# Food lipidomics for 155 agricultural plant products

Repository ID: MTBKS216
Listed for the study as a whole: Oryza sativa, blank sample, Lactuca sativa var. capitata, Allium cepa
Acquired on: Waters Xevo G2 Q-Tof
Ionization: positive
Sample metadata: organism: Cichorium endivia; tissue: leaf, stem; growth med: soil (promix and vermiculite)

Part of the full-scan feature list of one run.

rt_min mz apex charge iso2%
5.00 842.664 4.1e2 - -
5.00 814.561 3.4e2 - -
5.01 391.287 1.3e3 - -
5.01 763.598 9.6e2 - -
5.01 775.605 4.5e2 - -
5.03 557.528 1.0e3 - -
5.03 598.446 6.2e2 - -
5.03 207.161 4.1e2 - -
5.03 810.613 3.3e2 - -
5.06 763.564 4.8e2 - -
5.06 125.105 3.1e2 - -
5.09 486.429 1.4e3 - -
5.09 639.573 7.4e2 - -
5.09 508.477 4.9e2 - -
5.09 726.615 3.4e2 - -
5.12 958.571 6.4e2 - -
5.12 924.548 5.2e2 - -
5.12 524.510 4.7e2 - -
5.12 826.610 4.2e2 - -
5.12 129.104 3.3e2 - -
5.13 917.584 8.4e2 - -
5.13 845.606 4.9e2 - -
5.13 827.646 4.4e2 - -
5.16 714.509 8.7e2 - -
5.16 866.516 5.9e2 - -
5.22 894.154 7.9e2 - -
5.24 896.192 5.0e2 - -
5.25 899.562 9.3e2 - -
5.25 1463.990 4.6e2 - -
5.30 798.603 1.6e3 - -
5.30 870.704 7.3e2 - -
5.32 1214.823 1.1e3 - -
5.32 612.491 8.2e2 - -
5.32 460.371 6.9e2 - -
5.32 1215.844 6.0e2 1 -
5.32 610.478 3.0e2 - -
5.35 761.590 1.2e3 - -
5.35 866.670 9.0e2 - -
5.35 170.129 6.6e2 - -
5.39 507.478 1.6e3 - -
5.39 188.956 9.4e2 - -
5.39 747.610 9.4e2 1 -
5.39 524.502 5.2e2 - -
5.42 391.286 9.4e2 - -
5.42 555.446 6.3e2 - -
5.42 147.931 5.5e2 - -
5.42 1531.151 4.6e2 - -
5.42 661.591 4.1e2 - -
5.45 836.700 1.5e3 - -
5.45 598.440 6.9e2 - -
5.45 597.443 6.8e2 - -
5.45 443.363 6.7e2 - -
5.45 580.535 4.0e2 - -
5.45 147.936 3.0e2 - -
5.48 1003.756 1.4e3 - -
5.48 825.684 1.3e3 - -
5.48 757.547 1.3e3 - -
5.48 688.502 5.4e2 - -
5.51 787.631 9.9e2 - -
5.51 691.514 4.6e2 - -
5.55 1025.766 1.0e3 - -
5.55 535.506 7.3e2 - -
5.55 341.308 7.2e2 - -
5.55 147.927 5.4e2 - -
5.55 621.546 4.2e2 - -
5.55 716.514 3.7e2 - -
5.58 603.532 1.4e3 1 -
5.58 802.656 1.2e3 - -
5.58 785.582 1.0e3 - -
5.58 1032.781 7.9e2 - -
5.58 790.624 6.5e2 - -
5.58 909.514 5.0e2 - -
5.61 870.616 1.1e3 - -
5.61 1457.046 8.3e2 - -
5.61 916.524 5.4e2 - -
5.61 869.651 2.9e2 - -
5.63 859.639 9.3e2 - -
5.63 568.425 6.4e2 - -
5.63 955.624 6.4e2 - -
5.63 1020.770 5.2e2 - -
5.63 536.528 4.6e2 - -
5.63 952.745 4.5e2 - -
5.63 688.465 3.9e2 - -
5.63 713.515 3.1e2 - -
5.65 844.605 9.6e2 - -
5.65 991.597 6.0e2 - -
5.65 716.527 5.9e2 - -
5.65 169.130 3.3e2 - -
5.65 1192.898 3.3e2 - -
5.67 991.633 1.4e3 - -
5.67 787.601 9.0e2 - -
5.69 708.654 8.6e2 - -
5.71 783.576 8.4e2 - -
5.71 995.787 7.4e2 - -
5.71 715.492 7.0e2 - -
5.71 840.650 5.7e2 - -
5.71 170.134 4.6e2 - -
5.71 569.422 3.8e2 - -
5.71 787.591 3.5e2 - -
5.74 804.671 1.4e3 - -
5.74 784.582 1.2e3 - -
5.74 894.700 9.0e2 - -
5.74 761.588 8.7e2 1 -
5.74 188.962 6.4e2 - -
5.74 778.531 5.4e2 - -
5.74 996.777 4.8e2 - -
5.74 898.740 3.5e2 - -
5.77 780.556 1.4e3 1 -
5.80 1027.777 8.7e2 - -
5.80 717.529 5.1e2 - -
5.84 896.677 6.6e2 - -
5.84 569.445 3.3e2 - -
5.87 687.653 9.2e2 - -
5.87 429.378 7.2e2 - -
5.87 536.422 6.9e2 - -
5.87 407.287 6.5e2 - -
5.87 593.553 3.0e2 - -
5.91 425.291 1.6e3 - -
5.91 688.634 9.2e2 - -
5.91 861.641 6.5e2 - -
5.94 552.527 1.4e3 1 -
5.94 391.285 1.2e3 - -
5.94 279.156 3.7e2 - -
5.94 597.474 3.5e2 - -
5.94 169.136 3.5e2 - -
5.97 756.562 1.2e3 - -
5.97 536.437 3.6e2 - -
6.00 590.523 1.2e3 - -
6.00 149.931 8.5e2 - -
6.00 149.023 5.8e2 - -
6.00 147.934 4.9e2 - -
6.00 509.488 3.6e2 - -
6.03 402.294 1.5e3 - -
6.03 1072.804 1.3e3 - -
6.03 824.675 1.3e3 - -
6.03 531.483 1.1e3 1 -
6.03 691.521 1.0e3 - -
6.03 764.629 9.2e2 - -
6.03 907.525 7.2e2 - -
6.03 149.027 5.1e2 - -
6.03 419.301 3.9e2 - -
6.06 593.279 1.3e3 - -
6.06 1028.775 1.0e3 - -
6.06 363.270 8.6e2 - -
6.06 847.700 8.4e2 - -
6.09 822.615 1.4e3 - -
6.13 871.237 8.6e2 - -
6.13 190.960 4.8e2 - -
6.13 872.114 4.7e2 - -
6.16 383.277 5.6e2 - -
6.16 713.498 4.7e2 - -
6.16 909.546 4.0e2 - -
6.16 816.624 3.9e2 - -
6.20 824.684 8.8e2 1 -
6.20 410.388 7.0e2 - -
6.23 738.689 1.5e3 - -
6.23 868.668 7.9e2 - -
6.23 882.694 7.7e2 - -
6.23 716.518 7.6e2 - -
6.23 551.414 6.3e2 - -
6.23 761.569 4.1e2 - -
6.23 710.468 3.0e2 - -
6.27 712.490 1.2e3 - -
6.27 688.472 5.2e2 - -
6.27 849.669 3.6e2 - -
6.30 896.713 1.1e3 - -
6.30 688.497 6.2e2 - -
6.30 395.370 4.1e2 - -
6.30 554.557 3.3e2 - -
6.33 756.544 1.3e3 1 -
6.33 425.795 7.1e2 2 -
6.33 188.958 6.9e2 - -
6.33 909.528 4.5e2 - -
6.33 653.582 4.3e2 - -
6.35 786.612 4.9e2 - -
6.35 868.657 4.5e2 - -
6.35 177.164 3.3e2 - -
6.36 749.611 7.8e2 - -
6.36 873.710 6.2e2 - -
6.36 650.642 6.0e2 - -
6.36 895.521 5.9e2 1 -
6.36 831.636 5.2e2 - -
6.36 787.586 4.9e2 - -
6.38 784.578 9.3e2 - -
6.38 551.424 7.1e2 - -
6.38 717.517 5.8e2 - -
6.38 738.459 3.7e2 - -
6.40 780.541 1.1e3 1 -
6.40 688.483 5.7e2 - -
6.43 565.596 9.4e2 - -
6.43 1461.951 8.5e2 - -
6.43 752.724 8.3e2 - -
6.43 409.371 5.2e2 - -
6.45 581.442 1.4e3 - -
6.45 782.558 9.0e2 - -
6.45 637.588 7.6e2 - -
6.45 536.420 7.4e2 - -
6.45 848.725 6.4e2 - -
6.45 461.373 6.2e2 - -
6.45 582.480 5.8e2 - -
